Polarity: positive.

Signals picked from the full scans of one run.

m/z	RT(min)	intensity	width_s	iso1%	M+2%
157.017	1.00	2.1e1	5	-	-
797.123	1.01	2.4e1	4	-	-
486.043	1.01	2.1e1	4	-	-
858.100	1.01	1.0e1	2	-	-
495.024	1.02	3.3e1	6	-	-
120.070	1.02	9.1e0	5	-	-
131.053	1.02	8.8e0	5	-	-
322.093	1.04	1.7e1	5	-	-
591.957	1.05	7.1e0	6	-	-
127.039	1.06	3.8e1	3	-	-
531.069	1.06	2.7e1	5	-	-
324.022	1.06	1.5e1	4	-	-
276.117	1.06	1.4e1	4	-	-
219.039	1.06	1.0e1	5	-	-
143.961	1.07	4.1e0	4	-	-
889.049	1.07	6.1e0	3	-	-
161.097	1.07	5.1e0	3	-	-
205.952	1.08	2.1e1	3	-	-
494.025	1.08	1.3e1	4	-	-
337.051	1.08	8.1e0	5	-	-
565.048	1.08	4.1e0	4	-	-
322.086	1.09	1.8e1	4	-	-
397.040	1.09	1.6e1	6	-	-
109.031	1.10	8.3e0	3	-	-
514.129	1.10	7.1e0	5	-	-
130.974	1.11	9.4e0	4	-	-
102.053	1.11	4.1e0	4	-	-
205.956	1.12	2.1e1	7	-	-
129.016	1.12	7.1e0	5	-	-
159.942	1.12	5.1e0	3	-	-
314.987	1.12	5.1e0	4	-	-
494.004	1.13	9.1e0	4	-	-
291.016	1.13	6.1e0	3	-	-
203.059	1.13	5.1e0	6	-	-
110.013	1.13	4.1e0	4	-	-
490.178	1.14	1.1e1	5	-	-
147.076	1.15	3.7e1	6	-	-
113.966	1.15	1.6e1	10	-	-
143.034	1.15	9.1e0	5	-	-
721.078	1.16	8.1e0	3	-	-
